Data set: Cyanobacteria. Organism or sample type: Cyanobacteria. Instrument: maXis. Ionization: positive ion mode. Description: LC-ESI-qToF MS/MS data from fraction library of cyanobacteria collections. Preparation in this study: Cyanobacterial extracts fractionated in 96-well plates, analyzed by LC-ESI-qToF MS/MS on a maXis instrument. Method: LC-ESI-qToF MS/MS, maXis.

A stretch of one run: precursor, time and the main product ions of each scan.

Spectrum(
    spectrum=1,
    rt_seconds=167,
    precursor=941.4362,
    mz=[150.0919, 323.1229, 405.1758, 410.1470, 420.2021, 470.2000, 479.2027, 479.6986, 559.2602, 560.2497, 660.2889, 661.2899, 663.2291, 665.2872, 666.2991, 779.1484, 780.3589, 824.3492, 825.3743, 923.4346, 924.4243, 925.4211, 938.4320, 938.7943, 938.9226, 939.4225, 939.9254, 941.4376],
    rel=[1, 1, 1, 1, 1, 1, 3, 1, 1, 1, 2, 1, 1, 2, 1, 1, 1, 2, 1, 1, 1, 1, 1, 1, 1, 1, 1, 100]
)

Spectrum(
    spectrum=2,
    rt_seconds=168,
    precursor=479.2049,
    mz=[150.0910, 184.1083, 206.0972, 209.0570, 213.0464, 244.1083, 245.0940, 250.0994, 252.0597, 274.1173, 289.0816, 308.1267, 309.1328, 318.1268, 320.0927, 323.1176, 330.1396, 337.1310, 343.0991, 397.6661, 403.1370, 406.1483, 412.6804, 420.6724, 447.1935, 470.1980, 477.2383, 479.2047],
    rel=[7, 3, 3, 4, 4, 3, 4, 3, 3, 3, 4, 3, 5, 6, 4, 5, 4, 3, 3, 5, 5, 4, 3, 4, 4, 5, 3, 100]
)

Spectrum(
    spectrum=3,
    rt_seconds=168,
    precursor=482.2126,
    mz=[130.0498, 150.0900, 190.0984, 196.0428, 209.0600, 234.0551, 234.0856, 295.1670, 297.1256, 308.1317, 319.7047, 339.1475, 366.1373, 398.1697, 404.1656, 406.1328, 430.1733, 434.6647, 446.1587, 463.2054, 463.7122, 470.6922, 472.2081, 472.7133, 479.2032, 479.7048, 480.2080, 482.2079],
    rel=[6, 34, 6, 7, 6, 7, 6, 7, 7, 11, 6, 6, 6, 6, 7, 7, 6, 6, 6, 9, 7, 10, 9, 13, 90, 100, 36, 23]
)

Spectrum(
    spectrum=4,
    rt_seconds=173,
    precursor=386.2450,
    mz=[94.8950, 104.0595, 154.1224, 171.1214, 185.0925, 185.1683, 188.0541, 197.1337, 201.1133, 205.0829, 211.0484, 213.1609, 214.9872, 234.0885, 236.1943, 281.1773, 284.2023, 286.0035, 306.0637, 308.9756, 313.6906, 364.0993, 367.4450, 370.2276, 370.2416, 383.0233, 384.1219, 386.2447],
    rel=[12, 10, 18, 15, 11, 11, 31, 10, 10, 14, 10, 22, 14, 11, 13, 11, 12, 9, 9, 26, 10, 10, 12, 9, 10, 10, 15, 100]
)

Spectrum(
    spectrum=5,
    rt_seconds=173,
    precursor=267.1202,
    mz=[101.0044, 119.0451, 119.0907, 124.0764, 127.0873, 131.0828, 134.9526, 145.0346, 147.0766, 164.9300, 167.1381, 170.9418, 173.0141, 176.9861, 187.0499, 190.1246, 193.0807, 194.0747, 196.0761, 206.1200, 208.0704, 210.1022, 217.0945, 225.1048, 229.0700, 235.0822, 237.0730, 267.1205],
    rel=[11, 10, 14, 10, 10, 10, 10, 11, 10, 10, 11, 10, 10, 11, 11, 10, 10, 12, 12, 12, 11, 13, 11, 11, 12, 11, 11, 100]
)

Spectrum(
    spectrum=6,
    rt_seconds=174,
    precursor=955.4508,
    mz=[184.0538, 199.1028, 215.1165, 216.1131, 243.1117, 244.1243, 326.1483, 420.1923, 426.6517, 479.2034, 500.0955, 505.1502, 519.1649, 545.5301, 547.2700, 575.2178, 576.2449, 591.1904, 642.0977, 665.2875, 696.7573, 784.4953, 901.4387, 902.4542, 903.4446, 918.4095, 953.3870, 955.4486],
    rel=[10, 11, 33, 14, 26, 10, 12, 19, 11, 18, 19, 10, 11, 10, 11, 10, 11, 11, 10, 13, 10, 10, 31, 33, 11, 12, 10, 100]
)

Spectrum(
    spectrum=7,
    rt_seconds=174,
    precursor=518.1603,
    mz=[120.0770, 150.0901, 151.0983, 202.0779, 229.9978, 249.0969, 259.0916, 267.1114, 308.1266, 318.1282, 350.1163, 359.1795, 386.0555, 397.6628, 411.6576, 420.6693, 477.1957, 479.2053, 479.7063, 480.2045, 480.7164, 481.2052, 484.6917, 490.1514, 512.1599, 515.2257, 516.1880, 518.1539],
    rel=[4, 14, 6, 5, 7, 4, 5, 6, 12, 11, 4, 5, 5, 4, 4, 5, 4, 100, 50, 20, 8, 6, 4, 4, 4, 4, 5, 8]
)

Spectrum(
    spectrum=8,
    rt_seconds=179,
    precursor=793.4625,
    mz=[123.1471, 143.0592, 150.0917, 229.9959, 261.1501, 266.1102, 285.0889, 296.1354, 310.1827, 350.1391, 372.9825, 391.2100, 397.1900, 399.1837, 407.1950, 421.2227, 423.2120, 470.1834, 472.7590, 489.2579, 511.3725, 527.1363, 632.7375, 712.3314, 748.7300, 774.3448, 791.3539, 793.4595],
    rel=[6, 6, 7, 6, 6, 6, 7, 6, 6, 6, 6, 7, 8, 7, 6, 10, 6, 7, 7, 6, 6, 7, 7, 6, 6, 6, 6, 100]
)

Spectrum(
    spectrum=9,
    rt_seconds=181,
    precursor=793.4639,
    mz=[221.0507, 272.1863, 324.1074, 325.1760, 327.3761, 342.0969, 376.0916, 377.1798, 395.1893, 397.2573, 403.2417, 409.1984, 419.2293, 425.0913, 449.3592, 465.2206, 475.3371, 485.2160, 495.1789, 502.2234, 535.1123, 664.2850, 668.9817, 675.7576, 703.4351, 780.8044, 791.2355, 793.4644],
    rel=[4, 4, 3, 4, 3, 4, 4, 4, 4, 5, 4, 4, 5, 3, 3, 3, 4, 4, 3, 5, 3, 3, 3, 3, 3, 4, 4, 100]
)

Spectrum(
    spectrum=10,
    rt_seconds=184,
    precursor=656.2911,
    mz=[154.0533, 242.0914, 260.1472, 271.0954, 290.1414, 307.1285, 313.1198, 325.1404, 326.1273, 327.1497, 373.1091, 414.1872, 466.7241, 473.2651, 479.2153, 522.1670, 535.2612, 536.2585, 559.2966, 560.7048, 571.2568, 573.2422, 590.6621, 591.1991, 605.3551, 653.3049, 653.5920, 656.2928],
    rel=[11, 15, 10, 9, 10, 11, 13, 61, 10, 15, 10, 11, 9, 9, 10, 12, 24, 9, 9, 9, 12, 23, 10, 10, 11, 16, 9, 100]
)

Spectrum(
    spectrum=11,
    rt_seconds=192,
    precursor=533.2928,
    mz=[101.0704, 130.0662, 131.0873, 143.0400, 171.1187, 183.0971, 193.1303, 199.1119, 201.1096, 203.1051, 229.1422, 241.1400, 244.0152, 245.1010, 305.1286, 313.6658, 354.0365, 356.0331, 360.1678, 368.1128, 372.2056, 372.7128, 373.1810, 451.2954, 463.2006, 488.6633, 521.7107, 533.2894],
    rel=[6, 5, 5, 5, 5, 9, 5, 8, 5, 5, 5, 6, 10, 5, 5, 5, 6, 8, 6, 6, 7, 8, 14, 9, 5, 5, 9, 100]
)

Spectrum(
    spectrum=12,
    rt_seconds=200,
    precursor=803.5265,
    mz=[126.0506, 184.1332, 185.1634, 213.1575, 266.1749, 324.1083, 326.1010, 326.2434, 327.2470, 356.0518, 360.0810, 362.0844, 388.1349, 408.0511, 409.0631, 418.0879, 419.0819, 422.0785, 444.0358, 446.0288, 478.2910, 479.2915, 480.0088, 480.2989, 481.9954, 591.3831, 799.3542, 803.5254],
    rel=[7, 7, 13, 31, 27, 13, 23, 65, 18, 8, 6, 8, 5, 13, 5, 7, 5, 5, 8, 7, 100, 35, 6, 8, 10, 6, 5, 10]
)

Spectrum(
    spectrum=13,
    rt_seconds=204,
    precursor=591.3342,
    mz=[186.0820, 229.1302, 230.0379, 241.1425, 271.1105, 275.0471, 285.1654, 299.1832, 315.1445, 329.1549, 340.1155, 343.2116, 359.1696, 372.1371, 373.1839, 397.3021, 417.2072, 431.2248, 432.2297, 475.2448, 488.5006, 497.1470, 513.9723, 533.2446, 555.1670, 556.6780, 559.5272, 591.3334],
    rel=[4, 4, 4, 10, 4, 4, 7, 10, 7, 7, 4, 4, 5, 4, 14, 4, 12, 6, 4, 7, 5, 5, 4, 4, 4, 4, 4, 100]
)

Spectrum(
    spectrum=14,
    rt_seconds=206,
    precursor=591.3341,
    mz=[180.9890, 182.0293, 203.1080, 211.0755, 215.0263, 231.1169, 232.9268, 244.1206, 259.1541, 274.0381, 329.1177, 343.2146, 359.1671, 373.1875, 393.2215, 413.6754, 417.2129, 431.2318, 464.1780, 471.2282, 483.2497, 529.5286, 552.2917, 557.7165, 559.4992, 568.4605, 570.2176, 591.3350],
    rel=[8, 8, 8, 9, 10, 8, 8, 8, 8, 8, 9, 8, 22, 11, 8, 9, 14, 11, 8, 8, 8, 9, 8, 8, 10, 8, 9, 100]
)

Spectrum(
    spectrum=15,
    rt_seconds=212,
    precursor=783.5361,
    mz=[100.1105, 100.1302, 194.0525, 199.1816, 210.1443, 227.1740, 228.1801, 228.2063, 285.6838, 323.2321, 340.2578, 341.2607, 360.0887, 363.0991, 386.0006, 389.0138, 403.2416, 409.0695, 423.1484, 467.3596, 468.3642, 469.3636, 580.4447, 581.4448, 703.2450, 781.3864, 781.4545, 783.5361],
    rel=[27, 10, 9, 36, 12, 33, 19, 10, 9, 20, 33, 9, 10, 9, 10, 9, 13, 9, 9, 100, 38, 11, 19, 12, 10, 11, 13, 60]
)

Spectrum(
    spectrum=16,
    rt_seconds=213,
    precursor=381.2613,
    mz=[70.9192, 91.0645, 122.0980, 128.0269, 129.0671, 139.0127, 156.0564, 156.0979, 158.0727, 192.2269, 277.0773, 299.1739, 299.1980, 303.1458, 304.1227, 305.1201, 323.1440, 325.2116, 328.1974, 333.1992, 334.2242, 334.7178, 341.1623, 342.0893, 351.1860, 379.2150, 379.2519, 381.2600],
    rel=[5, 5, 7, 6, 6, 5, 11, 7, 15, 7, 6, 6, 7, 11, 7, 6, 6, 6, 6, 9, 6, 6, 6, 6, 7, 9, 23, 100]
)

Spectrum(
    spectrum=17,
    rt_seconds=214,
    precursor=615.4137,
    mz=[123.1249, 156.0804, 189.8720, 208.1104, 273.1075, 291.1606, 309.1735, 310.1761, 315.2009, 324.1010, 326.1053, 327.1841, 328.1241, 328.1884, 329.1044, 330.1474, 331.1858, 333.1700, 338.2789, 345.1992, 347.1990, 360.0529, 449.1856, 472.2271, 579.3934, 597.4017, 598.4134, 615.4116],
    rel=[8, 9, 9, 8, 9, 37, 100, 38, 9, 31, 33, 47, 33, 16, 13, 22, 15, 8, 8, 10, 14, 12, 8, 9, 12, 21, 20, 75]
)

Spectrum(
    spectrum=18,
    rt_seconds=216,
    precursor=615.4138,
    mz=[139.0619, 225.2155, 256.1786, 291.1635, 309.1744, 310.1734, 324.0999, 325.1079, 326.1010, 327.1035, 327.1855, 328.1031, 328.1883, 329.1411, 329.1660, 329.1977, 330.1436, 330.1947, 331.1526, 331.1842, 345.1945, 350.1460, 362.0560, 471.2993, 579.3840, 597.4019, 598.4084, 615.4090],
    rel=[8, 10, 9, 28, 100, 19, 26, 14, 34, 11, 30, 20, 9, 8, 9, 8, 17, 10, 12, 21, 10, 9, 9, 10, 9, 30, 20, 61]
)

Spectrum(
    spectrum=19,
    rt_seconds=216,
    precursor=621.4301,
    mz=[311.2209, 315.1904, 316.1922, 332.1480, 333.2024, 334.2059, 335.2191],
    rel=[5, 26, 6, 4, 100, 19, 13]
)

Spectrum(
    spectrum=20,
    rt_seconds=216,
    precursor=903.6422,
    mz=[291.1627, 309.1750, 310.1783, 327.1848, 328.1870, 345.1943, 561.3809, 579.3923, 580.3950, 581.4005, 597.4026, 598.4050, 599.4075, 615.4140, 616.4173, 617.4162, 619.4019, 621.4266],
    rel=[4, 31, 4, 26, 6, 10, 5, 34, 16, 4, 35, 12, 4, 100, 28, 6, 4, 4]
)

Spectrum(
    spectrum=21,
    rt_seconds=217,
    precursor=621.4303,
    mz=[311.2189, 315.1903, 316.1932, 332.1465, 333.2028, 334.2054, 335.2162],
    rel=[7, 30, 8, 6, 100, 20, 9]
)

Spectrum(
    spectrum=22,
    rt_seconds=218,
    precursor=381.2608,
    mz=[100.9043, 103.0548, 113.0233, 117.0943, 134.1055, 137.1256, 149.8215, 151.1056, 156.0612, 160.0853, 170.1204, 197.1354, 209.0590, 211.1534, 221.0031, 234.1370, 237.0789, 261.1978, 275.1724, 302.0794, 315.1870, 334.2015, 334.7339, 341.0593, 341.1880, 362.0747, 379.2421, 381.2607],
    rel=[4, 3, 3, 3, 3, 3, 3, 4, 4, 9, 4, 4, 3, 4, 4, 4, 4, 4, 3, 3, 3, 4, 4, 3, 4, 3, 18, 100]
)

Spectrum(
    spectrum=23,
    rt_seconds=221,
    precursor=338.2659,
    mz=[53.9170, 111.0810, 112.0754, 114.9677, 116.9846, 141.0192, 145.0992, 156.9545, 195.0963, 237.1740, 247.1368, 254.1505, 258.2801, 262.0832, 277.2075, 290.1746, 298.1883, 298.2521, 299.1999, 309.1712, 319.2420, 322.2575, 325.1507, 335.2201, 336.1399, 336.1667, 336.2248, 338.2661],
    rel=[7, 6, 4, 5, 5, 5, 4, 4, 5, 5, 5, 6, 7, 4, 4, 4, 5, 5, 5, 4, 5, 5, 5, 6, 8, 4, 14, 100]
)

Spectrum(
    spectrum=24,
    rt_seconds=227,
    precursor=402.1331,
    mz=[91.0535, 94.0652, 105.0675, 113.0212, 117.0427, 130.0775, 143.0638, 162.0391, 162.1024, 171.0795, 174.1025, 185.1031, 193.1606, 233.1271, 254.7662, 268.0157, 305.2423, 333.1955, 334.0825, 335.9221, 363.0440, 363.0857, 364.0744, 368.8959, 371.1546, 400.0515, 400.1374, 402.1313],
    rel=[7, 28, 8, 17, 7, 7, 8, 8, 7, 7, 8, 8, 7, 7, 7, 7, 7, 7, 7, 7, 7, 7, 22, 7, 7, 7, 62, 100]
)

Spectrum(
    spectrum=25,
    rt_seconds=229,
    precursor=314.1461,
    mz=[109.0971, 119.0841, 127.1164, 146.1006, 168.0448, 189.1241, 193.1274, 217.0738, 220.1459, 233.1331, 234.1827, 235.0607, 237.1494, 240.1282, 256.8639, 258.1621, 261.1109, 263.9422, 268.1135, 276.1707, 277.1800, 293.1935, 295.2247, 298.2726, 311.2137, 312.1493, 312.2198, 314.1473],
    rel=[11, 8, 9, 8, 9, 8, 13, 7, 10, 8, 11, 8, 7, 6, 9, 8, 8, 8, 7, 13, 9, 8, 7, 8, 13, 100, 14, 100]
)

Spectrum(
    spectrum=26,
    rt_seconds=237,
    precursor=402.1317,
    mz=[94.0647, 145.0729, 148.1163, 149.1329, 149.9824, 163.0923, 165.0041, 193.0286, 278.2415, 310.0809, 318.6698, 319.0500, 322.0003, 336.1485, 345.1478, 362.0374, 362.0738, 363.0698, 364.0769, 365.0755, 366.0709, 377.1682, 380.6859, 399.2765, 399.3134, 400.0488, 400.1335, 402.1289],
    rel=[27, 8, 8, 15, 11, 8, 9, 8, 9, 9, 8, 11, 8, 9, 8, 13, 40, 19, 100, 16, 29, 10, 9, 9, 13, 55, 73, 60]
)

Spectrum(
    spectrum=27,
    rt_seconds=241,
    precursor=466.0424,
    mz=[139.0325, 172.0882, 174.1037, 175.0041, 177.0051, 204.0329, 206.0287, 206.0523, 208.0670, 209.0686, 230.0239, 244.0257, 293.2243, 364.0988, 387.9624, 397.1896, 428.0757, 428.1166, 429.0703, 430.0653, 431.0646, 432.0994, 433.1027, 434.0952, 463.3120, 464.0547, 464.0908, 466.0472],
    rel=[28, 12, 14, 39, 21, 33, 23, 23, 100, 15, 11, 20, 11, 13, 11, 14, 55, 14, 15, 41, 13, 77, 20, 40, 14, 27, 17, 92]
)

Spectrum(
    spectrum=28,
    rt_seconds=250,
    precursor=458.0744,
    mz=[101.0136, 134.1148, 139.0277, 150.9859, 152.0703, 160.0875, 162.0846, 194.0525, 196.0664, 197.0601, 198.0641, 199.0703, 207.0869, 270.1893, 327.1492, 377.2484, 387.1280, 401.1701, 409.0293, 420.1010, 421.1063, 422.0999, 423.1010, 424.0961, 425.0983, 456.0785, 456.1546, 458.0786],
    rel=[8, 9, 9, 8, 11, 20, 11, 8, 38, 9, 19, 12, 9, 8, 8, 8, 8, 8, 8, 47, 11, 100, 20, 20, 9, 32, 10, 71]
)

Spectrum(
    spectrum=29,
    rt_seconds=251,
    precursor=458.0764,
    mz=[160.0898, 162.0908, 171.9738, 194.0544, 196.0660, 197.0693, 198.0616, 200.0571, 202.9406, 250.1841, 301.9101, 323.9460, 337.1197, 345.2328, 384.1133, 420.1032, 421.0997, 422.0982, 423.0956, 424.0940, 425.0999, 444.4154, 447.5172, 455.1860, 456.0769, 456.1579, 456.3580, 458.0781],
    rel=[12, 9, 7, 7, 69, 9, 28, 10, 7, 7, 7, 7, 12, 7, 7, 59, 16, 63, 20, 39, 7, 7, 7, 7, 45, 7, 8, 100]
)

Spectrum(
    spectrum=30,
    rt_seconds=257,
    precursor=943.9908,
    mz=[197.1505, 220.1373, 243.0862, 329.2152, 395.1814, 420.1988, 432.2405, 437.1577, 441.2912, 447.3868, 453.1218, 477.6700, 481.1955, 487.1996, 531.1556, 579.2159, 708.7183, 756.2583, 765.2554, 796.7963, 801.9449, 857.5115, 904.8775, 914.9935, 923.0058, 941.0513, 941.1307, 943.9921],
    rel=[9, 8, 10, 9, 9, 12, 8, 8, 10, 12, 10, 9, 10, 8, 10, 9, 9, 9, 9, 9, 10, 9, 10, 9, 9, 11, 14, 100]
)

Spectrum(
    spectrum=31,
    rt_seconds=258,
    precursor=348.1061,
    mz=[80.9809, 107.0489, 129.0491, 146.1055, 150.1092, 156.8897, 158.9606, 159.8980, 165.1269, 172.0573, 186.0902, 221.0655, 251.0885, 272.1338, 283.1799, 285.6940, 287.1626, 306.9034, 309.1774, 310.0915, 310.1328, 311.1399, 312.1325, 313.1289, 313.3875, 314.1363, 314.1737, 346.1098],
    rel=[8, 8, 13, 8, 15, 8, 8, 8, 8, 9, 8, 12, 8, 8, 8, 12, 7, 11, 10, 8, 72, 8, 100, 14, 8, 23, 11, 57]
)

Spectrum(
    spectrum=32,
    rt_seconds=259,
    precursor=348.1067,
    mz=[149.1346, 166.9632, 185.1060, 306.9104, 310.1348, 311.1375, 312.1306, 313.1337, 314.1252, 346.1112, 348.1089],
    rel=[4, 4, 3, 3, 100, 14, 81, 16, 11, 47, 53]
)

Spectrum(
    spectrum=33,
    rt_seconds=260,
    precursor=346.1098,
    mz=[238.1125, 310.1337, 311.1366, 312.1306, 313.1313, 346.1099],
    rel=[3, 100, 27, 45, 10, 56]
)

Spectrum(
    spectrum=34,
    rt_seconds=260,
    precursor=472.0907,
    mz=[106.0710, 107.0736, 150.9932, 166.0361, 169.0993, 174.1034, 175.1058, 176.1004, 191.8188, 205.0527, 209.0765, 210.0822, 211.0878, 212.0770, 248.0513, 275.0966, 348.1457, 389.2659, 395.6523, 434.1167, 435.1356, 436.1178, 438.1084, 469.2817, 469.4024, 470.0918, 470.2224, 472.0872],
    rel=[10, 12, 10, 12, 10, 100, 15, 37, 11, 10, 9, 45, 17, 33, 11, 10, 15, 19, 10, 16, 12, 37, 14, 9, 11, 37, 10, 87]
)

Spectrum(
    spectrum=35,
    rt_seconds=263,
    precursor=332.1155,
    mz=[101.0184, 115.0211, 121.0994, 132.0850, 141.0428, 155.0553, 156.0656, 167.0866, 171.1147, 189.1160, 205.0783, 205.1952, 217.1883, 223.9719, 232.0527, 232.1103, 252.1309, 254.2869, 262.1541, 264.2658, 284.2814, 290.1448, 294.1775, 295.1770, 296.1767, 300.2874, 315.1904, 330.2996],
    rel=[8, 9, 13, 7, 8, 8, 7, 7, 7, 7, 7, 7, 7, 7, 7, 7, 23, 8, 8, 7, 7, 8, 14, 7, 14, 9, 7, 100]
)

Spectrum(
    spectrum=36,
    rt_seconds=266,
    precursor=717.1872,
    mz=[47.0660, 201.0737, 319.2279, 332.1137, 333.1163, 334.1130, 335.1116, 336.1115, 365.2775, 368.0916, 369.0947, 370.0889, 371.0879, 372.0851, 372.1542, 374.2364, 377.2881, 383.0857, 403.2217, 424.2054, 505.3593, 515.0333, 519.3558, 647.2475, 658.4194, 666.6877, 695.7233, 700.3558],
    rel=[6, 6, 7, 49, 22, 80, 8, 14, 7, 60, 33, 100, 22, 40, 8, 7, 11, 7, 7, 9, 7, 9, 10, 7, 7, 9, 8, 7]
)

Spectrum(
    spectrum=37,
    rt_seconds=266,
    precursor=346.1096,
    mz=[310.1338, 311.1354, 312.1311, 313.1348, 346.1104],
    rel=[100, 13, 34, 6, 37]
)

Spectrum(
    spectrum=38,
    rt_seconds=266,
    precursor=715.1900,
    mz=[177.0692, 207.0698, 236.9965, 249.0995, 255.0875, 309.1776, 318.1799, 332.1166, 333.1210, 334.1121, 335.1130, 336.1198, 337.1018, 367.2413, 368.0907, 369.0948, 370.0893, 371.0938, 372.0884, 374.1404, 436.9748, 441.2538, 484.1690, 512.2956, 548.7476, 555.8288, 618.7629, 712.9105],
    rel=[10, 11, 9, 10, 9, 9, 10, 100, 42, 61, 15, 9, 9, 13, 88, 24, 74, 16, 31, 9, 9, 18, 11, 9, 10, 13, 12, 9]
)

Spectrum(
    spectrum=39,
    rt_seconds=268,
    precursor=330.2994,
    mz=[110.0660, 111.1188, 119.0857, 143.0456, 183.1346, 197.0192, 210.0561, 218.0957, 251.9755, 252.1689, 261.1402, 264.2692, 265.2796, 266.1747, 267.1858, 268.2604, 275.1278, 282.2829, 288.0233, 292.2676, 294.2751, 295.2812, 300.2846, 311.2070, 312.2841, 314.2678, 328.3203, 330.3000],
    rel=[6, 5, 5, 7, 5, 5, 6, 5, 5, 5, 5, 5, 5, 5, 5, 5, 5, 10, 5, 6, 6, 7, 9, 6, 14, 5, 6, 100]
)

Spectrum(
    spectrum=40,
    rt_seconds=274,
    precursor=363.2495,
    mz=[66.0610, 103.0529, 106.0730, 113.0107, 122.1024, 124.1119, 155.0653, 172.0756, 199.0806, 227.0413, 253.0824, 282.8987, 286.3129, 287.1086, 289.1525, 299.2029, 309.1984, 317.2065, 318.2111, 324.0843, 326.0815, 335.0475, 338.9040, 343.1309, 345.2426, 357.2392, 361.2330, 363.2508],
    rel=[4, 4, 4, 4, 4, 4, 4, 4, 4, 4, 4, 4, 5, 5, 7, 5, 4, 13, 6, 4, 4, 4, 5, 4, 8, 4, 12, 100]
)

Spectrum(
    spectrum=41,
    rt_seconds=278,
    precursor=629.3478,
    mz=[168.0785, 178.9464, 185.0654, 226.9543, 247.1555, 257.2105, 288.9189, 290.1245, 403.1377, 439.4158, 441.2362, 453.1429, 460.1773, 475.9099, 478.1311, 514.2295, 534.2424, 594.6787, 596.2766, 605.0124, 610.3405, 614.8279, 616.2771, 618.7673, 627.1317, 627.3130, 627.4279, 629.3476],
    rel=[7, 6, 6, 6, 6, 6, 9, 8, 6, 7, 9, 7, 7, 8, 6, 7, 6, 6, 7, 6, 7, 6, 7, 7, 7, 8, 9, 100]
)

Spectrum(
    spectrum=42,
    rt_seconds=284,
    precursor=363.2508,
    mz=[144.0414, 168.1145, 175.0751, 180.0956, 187.0524, 223.2039, 248.9672, 270.0789, 275.1294, 277.1435, 284.0544, 286.3060, 297.8705, 299.1965, 300.2093, 301.2133, 314.7310, 317.2086, 318.2112, 319.2253, 323.1635, 323.6609, 342.1039, 345.2422, 346.7468, 360.3264, 361.2332, 363.2509],
    rel=[1, 1, 1, 1, 1, 1, 1, 1, 1, 1, 1, 1, 1, 2, 1, 2, 1, 18, 7, 5, 3, 1, 1, 5, 2, 1, 2, 100]
)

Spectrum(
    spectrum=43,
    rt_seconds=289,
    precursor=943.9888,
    mz=[150.0872, 159.9735, 277.1106, 289.1558, 342.2625, 361.2301, 377.2339, 391.1285, 399.2669, 401.0983, 413.2544, 423.1648, 431.1404, 449.2156, 490.3323, 498.1904, 524.6758, 558.1910, 589.1588, 605.3943, 626.0962, 654.2892, 665.1160, 704.3008, 772.4348, 832.3524, 923.5438, 943.9918],
    rel=[5, 6, 6, 5, 5, 5, 5, 5, 6, 5, 5, 5, 6, 5, 6, 5, 7, 5, 5, 5, 5, 5, 6, 6, 6, 5, 5, 100]
)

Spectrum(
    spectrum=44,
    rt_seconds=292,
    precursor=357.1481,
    mz=[100.0764, 139.0363, 162.0496, 175.0305, 177.0319, 181.9971, 195.1158, 216.0694, 253.1141, 257.0726, 257.2534, 281.2140, 288.9284, 289.1457, 305.0687, 305.1522, 321.2294, 322.3121, 330.0612, 335.6561, 338.1775, 338.2170, 340.3257, 344.6785, 354.2754, 355.1283, 355.2833, 357.1464],
    rel=[24, 11, 12, 12, 12, 11, 12, 12, 13, 12, 11, 19, 12, 12, 12, 11, 12, 14, 12, 13, 12, 13, 16, 13, 13, 18, 19, 100]
)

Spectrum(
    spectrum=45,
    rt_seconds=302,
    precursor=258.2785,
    mz=[102.9257, 102.9984, 105.0731, 111.1195, 118.9323, 142.0374, 146.9174, 176.0933, 178.7975, 179.9638, 180.9516, 192.0891, 207.1901, 210.1283, 212.0714, 214.1226, 216.9759, 218.9607, 219.9396, 224.1955, 230.2495, 239.1922, 243.1577, 244.7773, 251.1233, 256.2717, 256.3022, 258.2801],
    rel=[2, 2, 3, 3, 3, 3, 4, 2, 3, 6, 2, 3, 3, 2, 2, 3, 3, 2, 3, 2, 3, 3, 3, 2, 3, 8, 3, 100]
)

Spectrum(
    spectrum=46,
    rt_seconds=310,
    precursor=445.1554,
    mz=[61.0807, 93.1292, 96.0872, 121.1038, 122.0608, 133.1003, 136.1119, 139.0867, 140.0909, 152.1202, 242.1066, 278.0789, 310.0423, 320.2171, 332.3716, 365.1503, 379.3086, 384.2785, 402.3429, 409.1840, 411.3228, 425.4770, 437.1284, 442.1115, 442.1782, 443.1023, 443.1426, 445.1577],
    rel=[5, 5, 5, 4, 9, 5, 8, 30, 6, 5, 5, 6, 5, 4, 4, 5, 5, 5, 5, 7, 5, 5, 5, 7, 6, 12, 26, 100]
)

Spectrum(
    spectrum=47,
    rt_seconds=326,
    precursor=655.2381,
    mz=[198.0708, 253.2247, 293.2128, 309.1735, 327.1790, 361.2363, 415.1174, 446.2759, 489.2090, 510.2295, 522.2305, 525.2383, 536.0608, 540.2438, 553.1992, 554.2217, 562.1146, 565.2095, 567.0185, 567.2554, 568.2329, 569.2502, 615.5862, 621.2847, 652.2916, 653.1840, 653.2388, 655.2401],
    rel=[6, 7, 8, 7, 9, 6, 6, 6, 6, 6, 6, 6, 6, 6, 10, 13, 6, 5, 6, 7, 9, 7, 7, 6, 6, 6, 7, 100]
)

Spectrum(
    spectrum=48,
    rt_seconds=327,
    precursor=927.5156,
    mz=[175.1094, 243.1326, 282.0789, 293.2072, 441.0986, 457.1169, 497.2046, 557.1663, 573.2390, 586.2540, 587.3339, 661.2427, 670.3049, 678.9739, 717.2525, 737.1474, 743.8359, 766.3510, 788.2850, 861.5721, 865.1218, 870.2339, 921.9886, 922.7936, 923.0117, 923.1605, 924.0112, 927.5222],
    rel=[9, 8, 9, 9, 9, 8, 10, 11, 9, 11, 10, 9, 9, 8, 10, 12, 10, 8, 9, 9, 10, 11, 9, 10, 100, 10, 26, 33]
)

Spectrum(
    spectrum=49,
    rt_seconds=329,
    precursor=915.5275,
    mz=[160.1220, 227.9478, 250.9118, 275.0437, 330.1220, 347.1992, 359.0771, 387.1670, 397.1261, 449.1649, 475.3065, 475.4193, 503.2718, 552.1510, 562.8369, 565.9848, 595.8051, 603.2786, 610.8517, 611.3438, 629.2723, 660.4379, 669.7279, 678.1755, 753.4965, 822.3570, 827.2097, 915.5299],
    rel=[25, 26, 27, 32, 23, 24, 23, 26, 23, 26, 25, 29, 26, 27, 26, 57, 24, 25, 31, 29, 32, 23, 24, 28, 27, 28, 23, 100]
)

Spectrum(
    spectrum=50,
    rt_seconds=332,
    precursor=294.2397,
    mz=[119.0928, 134.9828, 149.0940, 160.1330, 162.9805, 164.9836, 175.0699, 180.1464, 180.9808, 214.0612, 215.1779, 220.1076, 221.1185, 223.1323, 227.9538, 249.1463, 256.0863, 257.0331, 266.1094, 268.1071, 275.2003, 277.2167, 279.0587, 279.2317, 282.2829, 291.1516, 292.2237, 294.2394],
    rel=[8, 7, 5, 14, 6, 5, 5, 6, 7, 6, 7, 5, 6, 12, 7, 6, 5, 6, 9, 6, 8, 11, 6, 9, 6, 9, 7, 100]
)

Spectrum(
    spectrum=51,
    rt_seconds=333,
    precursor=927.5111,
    mz=[133.0865, 159.0032, 215.1079, 279.1219, 311.1857, 327.9307, 355.2669, 357.1563, 391.2979, 433.2795, 464.1392, 495.2495, 513.3317, 565.3185, 565.9717, 578.4831, 580.2028, 624.4587, 678.9826, 679.9908, 695.3135, 742.2790, 815.9374, 915.9505, 923.0114, 924.0194, 925.5809, 927.5092],
    rel=[10, 11, 10, 10, 11, 10, 9, 16, 9, 11, 11, 9, 9, 9, 9, 10, 9, 9, 10, 9, 9, 9, 10, 10, 100, 49, 12, 48]
)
